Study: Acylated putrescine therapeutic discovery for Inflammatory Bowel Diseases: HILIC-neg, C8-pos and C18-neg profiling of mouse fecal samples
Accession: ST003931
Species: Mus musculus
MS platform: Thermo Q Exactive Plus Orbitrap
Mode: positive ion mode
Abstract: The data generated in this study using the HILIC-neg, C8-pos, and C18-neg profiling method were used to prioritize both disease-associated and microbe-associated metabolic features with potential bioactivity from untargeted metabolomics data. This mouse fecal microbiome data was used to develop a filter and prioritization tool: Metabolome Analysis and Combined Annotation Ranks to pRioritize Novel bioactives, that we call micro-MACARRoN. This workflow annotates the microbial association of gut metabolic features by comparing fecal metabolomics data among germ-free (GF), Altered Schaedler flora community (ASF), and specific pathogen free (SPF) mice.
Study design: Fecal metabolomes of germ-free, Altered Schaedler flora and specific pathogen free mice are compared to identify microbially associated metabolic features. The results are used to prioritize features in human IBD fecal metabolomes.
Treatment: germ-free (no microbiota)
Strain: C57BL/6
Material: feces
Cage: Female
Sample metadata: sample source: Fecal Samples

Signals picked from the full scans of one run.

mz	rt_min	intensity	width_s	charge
460.437	7.85	1.6e6	5	1
716.523	7.89	3.0e6	5	1
711.197	7.91	1.5e6	8	3
576.499	7.91	4.8e6	10	-
397.383	7.92	1.9e7	3	1
431.387	7.92	7.3e6	3	1
430.381	7.93	1.2e7	4	-
429.373	7.93	7.1e6	4	-
716.568	7.93	6.2e6	4	1
580.531	7.93	4.0e6	3	1
738.549	7.93	2.9e6	4	1
577.503	7.93	2.0e6	9	-
445.368	7.93	2.0e6	5	-
698.557	7.93	1.7e6	3	1
696.521	7.93	1.7e6	9	-
697.190	7.93	1.5e6	8	-
696.856	7.95	2.0e6	8	-
681.846	7.98	2.7e6	9	3
236.072	8.02	1.1e7	135	-
685.625	8.03	4.0e6	3	1
780.555	8.03	3.2e6	4	1
360.324	8.03	3.7e6	51	1
730.543	8.03	1.7e6	7	1
730.879	8.05	1.6e6	10	1
578.513	8.08	1.4e6	6	1
715.869	8.08	1.4e6	9	3
556.531	8.09	1.8e6	5	1
740.566	8.12	2.2e6	3	1
963.603	8.12	2.0e6	3	1
958.648	8.12	1.9e6	3	1
701.193	8.13	2.6e6	8	3
718.584	8.13	2.1e6	3	1
596.598	8.16	1.4e7	4	1
415.394	8.16	1.7e6	3	1
437.376	8.16	1.7e6	4	1
852.561	8.16	3.1e6	4	1
575.504	8.16	2.6e6	4	1
756.555	8.20	2.0e6	6	-
584.502	8.22	2.1e6	4	1
562.521	8.22	1.6e6	4	1
536.167	8.22	3.5e6	4	1
703.576	8.24	7.0e6	4	1
720.541	8.24	2.0e6	10	3
550.629	8.27	4.9e6	5	1
939.603	8.29	1.8e6	4	1
782.571	8.33	3.8e7	4	1
804.552	8.33	3.1e6	4	1
740.222	8.35	2.1e6	9	-
732.555	8.36	2.0e6	6	1
560.502	8.38	5.2e6	4	1
538.520	8.38	4.0e6	3	1
740.551	8.38	2.8e6	5	1
739.888	8.38	1.8e6	10	-
520.510	8.38	1.6e6	4	1
705.591	8.42	3.3e6	4	1
562.521	8.42	1.8e6	3	1
490.426	8.44	2.1e8	4	1
531.453	8.44	7.1e6	4	1
506.448	8.44	1.6e6	4	1
473.400	8.45	6.0e7	4	1
962.818	8.45	3.7e6	3	1
504.442	8.45	2.5e7	4	1
495.381	8.45	1.2e7	4	1
511.355	8.45	2.8e6	4	1
493.437	8.45	1.5e6	4	1
806.570	8.47	2.0e6	4	1
761.579	8.50	1.6e6	3	-
780.551	8.51	5.4e6	3	1
758.570	8.52	6.3e7	4	1
782.570	8.53	1.2e7	4	1
540.536	8.53	2.5e6	4	1
562.518	8.53	2.1e6	3	1
538.520	8.56	1.6e6	3	-
637.481	8.57	2.1e7	4	1
632.526	8.57	1.6e7	3	1
653.455	8.57	2.5e6	4	1
646.541	8.57	1.9e6	4	1
624.630	8.58	8.6e6	3	1
784.586	8.65	3.9e7	4	1
806.567	8.65	3.3e6	3	1
734.570	8.67	1.0e7	4	1
383.367	8.73	1.6e6	5	1
608.525	8.75	3.4e6	4	1
613.481	8.76	5.6e6	5	1
782.567	8.82	3.4e6	3	1
760.585	8.83	3.7e7	4	1
766.574	8.83	3.9e6	4	1
724.527	8.83	1.4e6	4	1
634.541	8.86	1.3e8	3	1
639.496	8.86	6.7e7	5	1
648.556	8.86	1.4e7	4	1
655.470	8.86	4.8e6	6	1
617.514	8.86	4.6e6	4	1
337.273	8.86	2.8e6	3	1
599.503	8.86	1.9e6	4	1
675.567	8.86	1.8e6	4	1
768.578	8.86	2.0e6	3	1
579.441	8.90	3.0e6	5	1
610.185	8.94	4.1e6	4	1
397.383	8.94	2.3e6	5	1
601.423	8.94	1.4e6	6	-
360.324	8.96	2.1e6	7	-
786.601	8.97	2.6e7	4	1
808.583	8.97	2.9e6	3	1
744.554	8.98	1.8e6	4	1
810.601	8.99	5.9e6	4	1
624.556	9.03	7.8e6	4	1
631.470	9.03	3.4e6	5	1
575.503	9.03	2.5e6	5	1
610.541	9.03	5.1e7	3	1
615.496	9.03	4.3e7	5	1
313.273	9.03	2.4e6	4	1
337.273	9.03	1.6e6	4	1
593.457	9.11	6.5e6	4	1
615.439	9.11	2.8e6	3	1
744.590	9.11	1.7e6	4	1
562.519	9.11	2.4e6	3	-
553.459	9.11	1.7e6	3	1
548.504	9.12	1.2e7	4	1
762.601	9.12	1.7e6	4	1
702.543	9.12	1.7e6	4	-
840.653	9.13	3.9e6	3	1
818.671	9.14	4.2e6	4	1
812.616	9.14	1.9e6	4	1
641.511	9.15	4.2e7	5	1
657.485	9.15	2.9e6	6	1
650.572	9.15	7.5e6	4	1
601.518	9.15	2.5e6	4	1
636.556	9.16	6.8e7	4	1
551.503	9.16	2.2e6	4	1
680.480	9.16	2.4e7	4	1
721.506	9.16	4.0e6	4	1
339.289	9.16	1.6e6	3	-
619.529	9.16	1.5e6	3	-
663.454	9.17	5.2e7	4	1
694.495	9.17	8.8e6	4	1
685.435	9.19	4.1e6	5	1
844.687	9.19	3.6e6	3	1
586.541	9.19	3.2e6	5	1
866.669	9.19	3.1e6	4	1
591.496	9.19	2.7e6	5	1
788.617	9.25	4.5e6	4	1
824.659	9.25	2.7e6	3	1
617.512	9.32	1.5e7	4	1
633.486	9.32	1.6e6	4	1
577.519	9.32	1.5e6	5	1
612.557	9.33	1.6e7	3	1
626.572	9.33	2.9e6	4	1
854.670	9.34	3.2e6	4	1
832.688	9.34	2.8e6	3	1
580.546	9.35	1.8e6	3	1
638.572	9.45	2.1e7	4	1
652.587	9.45	3.2e6	4	1
643.527	9.45	2.2e7	5	1
659.501	9.45	2.0e6	5	1
684.203	9.52	2.6e6	4	1
868.686	9.54	6.1e6	4	1
846.704	9.54	4.2e6	4	1
669.543	9.56	2.6e6	4	1
664.588	9.56	1.8e6	4	1
579.535	9.59	2.3e6	4	1
619.528	9.61	6.6e6	6	1
614.573	9.61	4.2e6	5	1
852.691	9.65	1.7e6	4	1
640.588	9.73	2.2e6	4	1
646.547	9.73	1.4e6	4	-
645.544	9.75	3.4e6	4	-
753.582	9.82	2.0e6	3	1
671.559	9.87	1.6e6	6	1
622.614	9.88	1.8e6	4	1
668.656	9.89	1.9e6	3	1
690.638	9.89	1.8e6	4	1
647.459	9.96	1.1e7	4	1
647.559	10.01	2.8e6	6	1
642.604	10.01	1.8e6	5	1
823.643	10.04	2.1e6	3	1
861.659	10.06	2.2e6	4	1
758.222	10.09	1.7e6	4	1
837.658	10.20	5.6e6	4	1
832.703	10.20	3.5e6	4	1
567.456	10.21	1.5e6	4	1
650.645	10.29	7.9e6	4	1
672.627	10.29	3.2e6	3	1
917.721	10.34	2.2e6	6	-
912.766	10.35	1.5e6	6	-
893.721	10.45	2.2e6	6	1
659.595	10.45	1.6e6	4	1
888.766	10.46	1.9e6	5	1
562.535	10.46	7.8e6	4	1
545.508	10.46	2.0e6	6	1
583.464	10.47	1.7e6	5	1
819.626	10.47	2.6e6	4	1
814.671	10.47	2.6e6	3	1
664.660	10.48	1.4e6	4	-
678.676	10.69	1.7e6	4	1
661.611	10.75	1.9e6	4	1
817.611	10.77	3.9e6	4	1
812.656	10.77	3.8e6	4	1
360.324	10.93	2.8e6	135	-
740.676	10.98	1.6e6	4	1
